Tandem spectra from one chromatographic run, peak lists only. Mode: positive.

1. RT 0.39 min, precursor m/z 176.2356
```
(78.986, 11%)
(98.099, 23%)
(111.103, 20%)
(112.110, 13%)
(120.110, 41%)
(129.115, 100%)
(138.120, 81%)
(140.110, 20%)
(158.115, 17%)
(159.074, 33%)
```

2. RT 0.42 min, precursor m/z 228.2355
```
(109.070, 70%)
(120.079, 100%)
(128.952, 62%)
(142.965, 78%)
(166.083, 59%)
(199.006, 51%)
(203.023, 60%)
(209.118, 80%)
(209.971, 50%)
(228.233, 49%)
```

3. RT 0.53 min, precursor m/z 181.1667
```
(107.059, 64%)
(110.077, 95%)
(117.117, 89%)
(119.148, 100%)
(123.058, 71%)
(124.051, 64%)
(125.050, 71%)
(138.066, 87%)
(164.026, 78%)
(181.163, 80%)
```

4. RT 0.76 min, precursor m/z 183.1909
```
(97.969, 100%)
(129.115, 32%)
(141.959, 88%)
(142.957, 35%)
(143.958, 35%)
(149.060, 32%)
(159.968, 53%)
(167.146, 32%)
(167.983, 37%)
(181.076, 62%)
```

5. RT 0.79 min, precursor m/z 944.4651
```
(205.096, 74%)
(491.955, 66%)
(614.888, 64%)
(629.005, 100%)
(762.461, 70%)
(765.260, 68%)
(785.549, 56%)
(865.774, 68%)
(876.886, 60%)
(942.835, 92%)
```

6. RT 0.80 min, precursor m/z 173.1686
```
(97.935, 59%)
(130.962, 67%)
(131.001, 57%)
(136.082, 49%)
(137.091, 56%)
(156.103, 48%)
(157.084, 41%)
(158.006, 100%)
(159.078, 40%)
(164.045, 45%)
```

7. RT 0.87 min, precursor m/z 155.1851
```
(131.534, 100%)
(137.017, 72%)
```

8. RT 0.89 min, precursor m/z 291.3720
```
(114.091, 20%)
(140.101, 19%)
(142.125, 14%)
(147.978, 16%)
(159.983, 20%)
(160.133, 100%)
(161.138, 14%)
(235.899, 15%)
(273.214, 33%)
(289.214, 15%)
```

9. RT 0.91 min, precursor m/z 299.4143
```
(175.142, 34%)
(183.090, 32%)
(221.225, 33%)
(239.233, 44%)
(252.858, 43%)
(257.249, 100%)
(279.062, 35%)
(279.235, 44%)
(281.237, 33%)
(283.165, 31%)
```

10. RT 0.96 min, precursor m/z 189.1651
```
(113.025, 79%)
(118.063, 85%)
(119.014, 78%)
(143.074, 100%)
(144.979, 93%)
(146.061, 78%)
(147.972, 98%)
(150.969, 69%)
(171.095, 76%)
(175.195, 95%)
```

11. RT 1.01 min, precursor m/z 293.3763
```
(136.874, 14%)
(145.104, 17%)
(158.115, 11%)
(160.134, 100%)
(161.128, 14%)
(206.239, 9%)
(236.158, 10%)
(247.112, 9%)
(273.222, 16%)
(278.084, 10%)
```

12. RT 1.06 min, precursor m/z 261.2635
```
(76.964, 81%)
(120.075, 90%)
(132.100, 90%)
(132.968, 98%)
(143.987, 100%)
(231.934, 88%)
(242.983, 81%)
(243.017, 67%)
(244.963, 62%)
(245.206, 90%)
```

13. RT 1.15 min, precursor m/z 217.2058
```
(82.102, 100%)
(98.978, 82%)
(110.979, 75%)
(120.994, 41%)
(157.083, 67%)
(199.132, 75%)
(204.105, 73%)
```

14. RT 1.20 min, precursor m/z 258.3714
```
(105.077, 100%)
(116.904, 69%)
(132.105, 54%)
(145.126, 58%)
(163.026, 83%)
(193.083, 65%)
(197.972, 52%)
(219.021, 98%)
(237.217, 58%)
(239.235, 67%)
```

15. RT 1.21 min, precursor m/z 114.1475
```
(95.049, 92%)
(96.079, 90%)
(110.981, 100%)
```

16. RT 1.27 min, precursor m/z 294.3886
```
(121.101, 44%)
(147.975, 40%)
(154.051, 48%)
(157.096, 32%)
(160.132, 100%)
(160.186, 33%)
(212.020, 39%)
(238.896, 36%)
(256.983, 36%)
(258.111, 36%)
```

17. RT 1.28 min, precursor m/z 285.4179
```
(136.123, 71%)
(156.112, 78%)
(161.135, 77%)
(207.135, 71%)
(209.049, 69%)
(228.982, 63%)
(244.996, 65%)
(255.096, 100%)
(282.833, 86%)
(283.158, 62%)
```

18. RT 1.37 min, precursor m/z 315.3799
```
(209.021, 55%)
(209.916, 34%)
(228.056, 100%)
(243.032, 63%)
(275.004, 63%)
(275.889, 63%)
(313.209, 28%)
```

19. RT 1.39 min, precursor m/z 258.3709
```
(101.064, 100%)
(157.925, 83%)
(172.920, 73%)
(188.041, 91%)
(201.975, 27%)
(238.018, 41%)
(239.149, 50%)
(242.167, 20%)
```

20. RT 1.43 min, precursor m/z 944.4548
```
(158.957, 52%)
(511.263, 47%)
(570.781, 51%)
(619.362, 70%)
(730.305, 42%)
(769.224, 65%)
(802.319, 100%)
(819.652, 56%)
(862.612, 58%)
(884.754, 44%)
```

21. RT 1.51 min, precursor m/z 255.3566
```
(103.918, 91%)
(113.028, 91%)
(124.009, 82%)
(177.084, 98%)
(183.900, 80%)
(209.023, 75%)
(212.000, 73%)
(212.960, 80%)
(239.152, 68%)
(253.189, 100%)
```

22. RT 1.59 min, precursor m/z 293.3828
```
(85.994, 16%)
(99.100, 15%)
(102.091, 14%)
(139.036, 26%)
(140.113, 15%)
(160.132, 100%)
(161.136, 13%)
(189.978, 16%)
(212.059, 14%)
(264.969, 14%)
```

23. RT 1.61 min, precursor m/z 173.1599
```
(127.075, 66%)
(128.986, 79%)
(130.966, 64%)
(131.110, 68%)
(132.030, 94%)
(150.011, 47%)
(151.017, 100%)
(154.967, 64%)
(156.965, 81%)
(158.021, 81%)
```

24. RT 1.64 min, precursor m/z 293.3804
```
(139.038, 39%)
(142.125, 24%)
(160.132, 35%)
(165.053, 34%)
(207.070, 22%)
(208.950, 27%)
(274.220, 23%)
(279.146, 22%)
(291.084, 100%)
(291.221, 50%)
```

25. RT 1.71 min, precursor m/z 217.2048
```
(125.095, 56%)
(145.064, 34%)
(149.062, 82%)
(154.007, 64%)
(174.996, 31%)
(175.022, 100%)
(175.990, 64%)
(176.976, 74%)
(196.963, 90%)
(201.177, 18%)
```

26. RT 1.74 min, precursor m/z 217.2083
```
(83.067, 77%)
(129.889, 58%)
(131.005, 96%)
(131.999, 51%)
(136.923, 79%)
(144.076, 100%)
(145.085, 74%)
(150.921, 85%)
(151.932, 57%)
(176.936, 60%)
```

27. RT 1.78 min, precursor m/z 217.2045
```
(126.971, 40%)
(144.063, 42%)
(144.080, 100%)
(174.993, 45%)
(176.930, 43%)
(182.835, 52%)
(183.029, 41%)
(186.121, 40%)
(194.948, 44%)
(198.949, 38%)
```

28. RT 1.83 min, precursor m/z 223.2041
```
(97.970, 91%)
(123.039, 77%)
(152.029, 82%)
(174.027, 100%)
(179.061, 71%)
(182.963, 79%)
(182.987, 86%)
(185.917, 80%)
(207.027, 86%)
(207.108, 84%)
```

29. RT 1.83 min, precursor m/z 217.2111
```
(144.077, 48%)
(145.070, 69%)
(159.966, 88%)
(183.098, 100%)
(186.925, 79%)
(189.119, 40%)
```

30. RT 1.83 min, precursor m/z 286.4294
```
(112.953, 68%)
(135.116, 81%)
(175.058, 85%)
(197.017, 64%)
(225.107, 73%)
(227.010, 76%)
(244.939, 81%)
(250.979, 100%)
(266.253, 73%)
(282.169, 90%)
```

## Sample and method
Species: Homo sapiens
Instrument: maXis
Preparation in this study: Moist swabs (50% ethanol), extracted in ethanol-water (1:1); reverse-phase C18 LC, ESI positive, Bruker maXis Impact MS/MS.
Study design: Skin swabs from many body sites of two healthy volunteers were analysed by LC-MS/MS to map the molecular composition of the skin surface in 3D. Beauty products used by the subjects and blanks are also included.
Material: skin swab
Method: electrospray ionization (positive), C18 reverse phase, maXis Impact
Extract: ethanol-water (1:1)
Clinical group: healthy
Data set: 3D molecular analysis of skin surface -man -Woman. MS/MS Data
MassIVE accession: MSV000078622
